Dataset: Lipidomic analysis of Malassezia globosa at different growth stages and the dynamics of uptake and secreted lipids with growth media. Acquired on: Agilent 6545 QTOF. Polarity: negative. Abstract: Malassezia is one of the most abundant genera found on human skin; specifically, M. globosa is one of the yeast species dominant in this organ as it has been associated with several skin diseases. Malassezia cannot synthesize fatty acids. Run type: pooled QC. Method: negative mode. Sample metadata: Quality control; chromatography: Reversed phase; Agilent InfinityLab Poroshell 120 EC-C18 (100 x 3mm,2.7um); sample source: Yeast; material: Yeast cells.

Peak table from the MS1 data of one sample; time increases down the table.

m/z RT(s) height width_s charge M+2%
337.206 398 1.3e3 7 - -
417.323 399 1.2e3 7 - -
313.080 399 1.1e3 2 - -
483.259 400 1.6e3 3 - -
438.254 400 1.4e3 3 - -
223.029 400 2.0e3 5 - -
105.017 400 1.5e3 5 - -
439.251 400 2.7e3 3 1 -
467.246 400 1.3e3 4 - -
143.902 400 1.1e3 3 - -
482.262 401 1.5e3 3 - -
466.248 401 1.2e3 3 - -
190.020 401 1.4e3 2 - -
969.007 401 1.1e3 2 - -
330.253 403 1.6e3 3 - -
313.079 404 2.5e3 2 1 21
676.146 404 2.5e3 3 - -
721.151 404 1.3e3 2 1 -
677.143 404 3.4e3 3 - -
678.143 404 2.4e3 2 1 34
695.137 404 2.1e3 3 1 33
693.139 404 1.8e3 3 - -
720.151 404 1.4e3 3 - -
653.142 404 1.1e3 3 - -
107.025 404 1.1e3 7 - -
488.311 404 1.1e3 3 1 -
648.133 405 2.5e3 3 - -
561.133 405 2.0e3 3 1 46
694.140 405 1.4e3 3 - -
605.139 405 1.1e3 3 - -
246.026 406 1.5e3 4 - -
157.015 406 3.2e3 26 - -
248.025 407 2.4e3 9 - -
233.009 407 2.1e3 7 - -
146.012 407 1.2e3 4 - -
119.025 408 1.5e3 1 - -
149.005 411 1.3e3 2 - -
394.334 411 2.3e3 3 1 -
175.021 411 1.8e3 15 - -
116.026 413 1.4e3 1 - -
206.015 413 1.1e3 3 - -
221.024 414 1.1e3 2 - -
247.025 416 1.3e3 8 - -
267.234 417 1.5e3 3 1 -
103.002 417 1.7e3 5 - -
147.009 418 1.8e3 11 - -
461.118 419 1.8e3 3 1 37
129.021 420 1.5e3 4 - -
234.027 420 1.2e3 9 - -
113.003 421 1.8e3 4 - -
279.234 421 1.1e3 4 - -
220.028 422 1.1e3 14 - -
232.013 423 1.5e3 4 - -
231.014 423 1.5e3 2 - -
128.999 423 1.2e3 4 - -
177.017 424 1.2e3 2 - -
245.029 424 1.1e3 3 - -
219.028 425 1.7e3 6 - -
635.133 426 2.9e3 2 1 35
663.147 426 1.7e3 2 1 36
634.137 426 1.2e3 3 - -
662.149 426 1.1e3 2 - -
174.007 427 2.6e3 9 - -
219.010 427 1.0e3 8 - -
201.023 428 2.0e3 15 - -
218.031 428 1.8e3 2 - -
174.025 428 1.5e3 8 - -
161.004 428 1.2e3 7 - -
724.518 429 1.8e3 3 1 18
191.016 429 1.9e3 3 - -
982.990 429 2.5e3 29 - -
249.021 429 1.9e3 17 - -
130.000 430 3.0e3 17 - -
156.014 430 1.3e3 14 - -
235.023 431 1.2e3 5 - -
514.325 433 1.5e3 10 - -
182.988 434 1.9e3 6 - -
488.313 434 1.7e3 14 1 -
104.998 434 1.2e3 4 - -
187.004 434 2.1e3 6 - -
175.004 435 3.3e3 20 - -
486.313 435 1.9e3 27 - -
221.025 435 1.3e3 5 - -
186.007 436 1.9e3 3 - -
515.323 437 1.7e3 29 1 -
177.018 437 1.1e3 3 - -
105.017 438 2.1e3 9 - -
459.292 438 1.3e3 5 - -
281.250 439 1.8e3 5 1 -
712.553 439 1.2e3 2 - -
674.502 439 1.9e3 3 1 -
410.283 439 1.2e3 4 - -
451.294 439 1.8e3 5 - -
459.296 439 1.3e3 5 - -
583.477 440 2.7e3 2 1 -
458.261 440 2.4e3 3 - -
459.259 440 2.3e3 6 - -
323.222 440 2.2e3 3 1 -
395.264 440 2.1e3 3 - -
368.318 440 1.7e3 2 - -
489.279 440 1.6e3 4 1 -
256.268 440 1.5e3 4 - -
389.254 440 1.5e3 3 - -
597.475 440 3.4e3 2 1 37
297.154 440 3.0e3 2 1 -
413.257 440 2.5e3 2 - -
596.477 440 1.9e3 2 - -
381.234 440 1.9e3 3 - -
309.174 440 1.6e3 3 - -
443.247 440 1.6e3 3 - -
457.264 440 1.4e3 2 - -
353.202 440 1.4e3 3 - -
275.170 440 1.2e3 3 - -
669.494 440 1.2e3 3 1 -
355.159 440 1.2e3 4 - -
443.302 440 1.2e3 3 - -
431.246 440 1.1e3 5 - -
640.485 440 1.1e3 2 - -
327.236 440 1.1e3 2 - -
425.259 440 1.1e3 3 - -
401.236 440 1.1e3 2 - -
429.269 440 1.1e3 4 - -
386.242 440 3.3e3 2 - -
133.012 440 2.7e3 2 - -
624.490 440 2.4e3 2 - -
373.243 440 2.0e3 2 1 -
457.300 440 2.0e3 3 - -
239.097 440 1.5e3 3 - -
641.480 440 1.4e3 3 1 -
793.714 440 1.3e3 2 - -
341.233 440 1.3e3 2 - -
481.334 440 1.2e3 4 - -
442.249 440 1.1e3 4 - -
668.495 440 1.0e3 2 - -
745.613 441 2.8e3 4 1 21
301.240 441 1.9e3 3 - -
139.007 441 1.6e3 3 - -
321.212 441 1.6e3 2 - -
667.536 441 1.3e3 2 - -
463.328 441 1.0e3 4 - -
451.326 441 2.3e3 4 1 -
313.218 441 1.3e3 4 - -
473.285 441 1.1e3 4 - -
239.060 441 2.7e3 6 - -
223.029 442 2.6e3 5 - -
417.323 442 2.5e3 6 1 -
165.041 442 1.7e3 5 - -
313.079 442 2.4e3 5 - -
299.027 442 1.3e3 5 - -
416.327 442 1.4e3 5 - -
109.041 443 1.8e3 4 - -
149.010 443 1.1e3 5 - -
119.025 443 1.7e3 3 - -
104.998 444 1.0e3 2 - -
129.021 444 1.4e3 9 - -
187.004 445 1.5e3 7 - -
112.006 445 1.1e3 7 - -
233.009 445 1.9e3 7 - -
186.007 446 1.2e3 7 - -
191.016 446 1.6e3 3 - -
201.022 446 1.5e3 8 - -
331.266 446 1.3e3 3 - -
232.013 446 1.3e3 7 - -
156.015 446 1.1e3 3 - -
204.018 447 3.4e3 9 - -
514.325 447 1.6e3 6 - -
123.902 447 1.5e3 3 - -
134.865 448 3.0e3 9 - -
130.000 448 2.9e3 7 - -
175.003 448 2.6e3 9 - -
515.323 448 2.3e3 9 - -
486.314 448 2.1e3 8 - -
157.015 449 2.9e3 8 - -
174.007 449 1.9e3 8 - -
170.833 449 2.2e3 8 - -
248.024 449 2.1e3 4 - -
982.990 449 2.0e3 8 - -
700.518 449 1.8e3 3 1 -
168.836 449 1.7e3 8 - -
128.998 449 1.0e3 4 - -
172.830 449 1.4e3 8 - -
249.022 449 1.3e3 7 - -
174.024 450 1.4e3 7 - -
247.062 450 1.2e3 2 - -
175.021 450 1.4e3 8 - -
469.262 451 1.8e3 7 - -
417.323 451 2.6e3 5 1 -
239.060 452 3.3e3 8 - -
410.328 452 1.9e3 4 - -
442.269 452 1.6e3 4 - -
457.262 452 1.2e3 5 - -
367.246 452 1.1e3 2 - -
327.292 452 2.7e3 4 1 -
327.255 452 2.4e3 3 - -
139.007 452 1.5e3 2 - -
349.237 453 2.5e3 4 1 -
409.280 453 2.5e3 4 1 -
297.154 453 1.8e3 3 - -
649.507 453 1.6e3 2 - -
635.509 453 1.6e3 3 1 -
439.273 453 1.6e3 4 - -
395.264 453 1.5e3 3 - -
414.269 453 1.4e3 3 - -
489.280 453 1.1e3 4 1 -
465.343 453 1.0e3 2 - -
745.612 453 3.1e3 4 1 24
485.274 453 2.5e3 6 1 -
337.207 453 2.3e3 3 1 -
677.518 453 2.2e3 2 1 41
484.276 453 2.0e3 6 - -
381.175 453 1.7e3 3 - -
412.258 453 1.6e3 3 - -
415.268 453 1.6e3 3 - -
415.323 453 1.3e3 6 - -
423.295 453 3.0e3 3 1 -
451.294 453 2.3e3 3 1 -
676.522 453 1.4e3 3 - -
381.234 453 1.3e3 3 - -
443.301 453 1.1e3 4 - -
399.258 453 1.1e3 3 - -
693.550 453 1.1e3 3 - -
223.029 454 2.9e3 8 - -
265.148 454 2.2e3 3 - -
421.229 454 1.6e3 3 1 -
299.027 454 1.3e3 2 - -
669.581 454 1.2e3 4 1 -
473.284 454 1.1e3 4 - -
750.534 454 1.7e3 2 1 -
700.519 456 1.4e3 4 - -
637.150 456 1.2e3 3 - -
636.153 456 1.7e3 4 - -
635.152 457 2.5e3 4 - -
750.164 457 3.1e3 3 - -
769.158 457 2.2e3 3 1 -
681.158 457 1.9e3 3 1 60
147.009 457 1.9e3 13 - -
739.160 457 1.3e3 2 1 45
680.160 457 1.2e3 3 - -
716.158 457 1.2e3 3 1 -
722.153 457 3.2e3 3 - -
766.161 457 1.7e3 3 - -
149.009 457 1.4e3 6 - -
795.168 457 1.4e3 3 - -
794.171 457 1.2e3 2 - -
695.154 457 1.1e3 3 - -
240.060 457 1.1e3 8 - -
297.048 458 2.0e3 3 - -
679.159 458 1.4e3 3 - -
219.028 458 1.2e3 6 - -
697.151 458 1.2e3 3 1 52
767.158 458 2.6e3 3 1 -
754.161 458 1.4e3 3 - -
168.836 458 1.4e3 6 - -
796.169 458 1.2e3 3 - -
121.041 458 1.1e3 3 - -
457.300 458 2.5e3 4 1 -
456.304 458 1.0e3 4 - -
201.022 459 1.6e3 13 - -
191.015 459 1.5e3 4 - -
174.025 459 1.3e3 2 - -
175.003 460 2.7e3 9 - -
136.863 460 1.7e3 2 - -
233.009 460 1.6e3 3 - -
232.012 460 1.6e3 7 - -
128.999 460 1.2e3 8 - -
174.007 461 2.6e3 11 - -
187.004 461 1.8e3 10 - -
220.027 461 1.1e3 4 - -
982.990 461 2.3e3 10 - -
246.026 461 1.2e3 6 - -
175.021 461 1.3e3 11 - -
221.023 462 1.3e3 6 - -
130.000 463 2.4e3 10 - -
247.025 463 1.3e3 10 - -
249.021 464 1.7e3 11 - -
172.830 464 1.4e3 14 - -
186.007 465 1.4e3 5 - -
129.021 465 1.8e3 9 - -
116.025 466 1.1e3 4 - -
248.025 466 1.4e3 10 - -
269.250 468 1.8e3 6 1 -
571.312 468 2.2e3 5 - -
859.589 468 1.2e3 5 - -
115.921 468 2.4e3 5 - -
417.323 468 2.2e3 4 - -
165.041 468 1.9e3 4 - -
239.060 468 1.6e3 5 - -
516.316 468 1.5e3 2 - -
736.586 468 1.5e3 4 - -
441.307 468 1.3e3 3 - -
383.318 468 1.2e3 4 - -
769.609 468 1.1e3 4 1 -
293.179 469 2.7e3 4 1 -
307.265 469 2.6e3 3 1 -
794.604 469 2.5e3 3 - -
541.306 469 1.2e3 2 - -
513.309 469 1.1e3 3 - -
790.622 469 1.1e3 5 - -
282.253 469 1.1e3 4 - -
311.169 469 2.7e3 5 1 -
865.607 469 2.3e3 3 - -
809.603 469 2.1e3 2 - -
783.602 469 2.1e3 2 - -
139.007 469 2.0e3 5 - -
223.028 469 2.0e3 4 - -
975.449 469 1.6e3 3 - -
517.313 469 1.5e3 4 - -
743.636 469 1.3e3 3 - -
572.313 469 1.3e3 5 1 -
737.581 469 1.3e3 4 1 -
469.318 469 1.2e3 5 - -
1065.902 469 1.2e3 3 1 36
853.661 469 1.1e3 3 - -
557.335 469 1.1e3 4 - -
669.581 469 1.1e3 4 1 -
476.314 469 1.0e3 4 - -
532.319 469 1.0e3 4 - -
866.606 469 3.2e3 2 - -
838.611 469 3.0e3 4 - -
255.234 469 2.8e3 4 - -
810.614 469 2.7e3 3 - -
512.364 469 2.5e3 5 - -
132.923 469 2.1e3 5 - -
882.602 469 2.0e3 4 - -
477.315 469 1.8e3 3 - -
437.312 469 1.6e3 4 - -
556.317 469 1.6e3 3 - -
517.305 469 1.3e3 3 - -
791.587 469 1.2e3 3 1 -
421.227 469 1.2e3 5 - -
541.356 469 1.2e3 5 - -
767.608 469 1.1e3 3 - -
881.610 469 1.1e3 3 - -
313.079 470 3.3e3 4 1 -
883.600 470 3.0e3 3 1 24
811.612 470 2.9e3 3 1 91
527.309 470 2.3e3 4 - -
570.315 470 2.2e3 4 - -
159.028 470 2.1e3 6 - -
559.329 470 2.0e3 4 - -
465.343 470 2.0e3 3 1 -
837.612 470 1.8e3 2 - -
337.206 470 1.8e3 2 - -
864.608 470 1.7e3 3 - -
265.149 470 1.6e3 4 - -
398.298 470 1.6e3 4 - -
451.294 470 1.4e3 4 1 -
421.230 470 1.4e3 3 - -
454.325 470 1.3e3 3 - -
808.605 470 1.3e3 2 - -
743.603 470 1.1e3 3 - -
335.013 470 1.1e3 6 - -
557.313 470 1.1e3 4 - -
158.976 470 1.1e3 6 - -
409.279 470 1.1e3 3 - -
511.367 470 1.1e3 4 - -
339.201 470 2.8e3 4 - -
514.323 470 2.5e3 7 - -
735.584 470 2.5e3 4 - -
742.635 470 1.8e3 4 - -
558.328 470 1.7e3 4 - -
430.304 470 1.7e3 4 - -
437.287 470 1.7e3 2 - -
475.310 470 1.3e3 2 - -
489.279 470 1.0e3 4 - -
143.901 470 1.9e3 5 - -
789.620 470 1.9e3 5 - -
514.364 470 1.6e3 4 - -
513.328 470 1.1e3 8 - -
569.318 471 1.3e3 5 - -
429.267 471 1.1e3 3 - -
515.320 471 3.3e3 9 1 -
104.021 471 1.2e3 5 - -
219.027 473 1.0e3 4 - -
218.928 474 1.6e3 2 - -
123.902 476 1.8e3 14 - -
605.408 477 1.7e3 3 1 -
132.013 477 1.6e3 11 - -
175.021 478 1.7e3 3 - -
172.831 478 1.8e3 4 - -
585.254 479 1.2e3 3 - -
149.004 479 1.2e3 11 - -
220.028 479 1.0e3 9 - -
269.249 480 1.4e3 4 - -
146.012 480 1.5e3 2 - -
663.164 480 1.1e3 4 - -
170.833 483 1.9e3 15 - -
128.998 484 1.3e3 2 - -
161.004 484 1.2e3 9 - -
982.991 484 2.5e3 24 - -
172.831 484 1.7e3 4 - -
246.026 484 1.7e3 4 - -
103.002 485 1.4e3 6 - -
247.025 485 1.7e3 22 - -
230.014 485 1.1e3 4 - -
249.021 486 1.9e3 15 - -
175.003 487 3.3e3 18 - -
736.167 487 1.3e3 4 - -
737.165 487 2.1e3 3 - -
708.155 488 2.2e3 4 - -
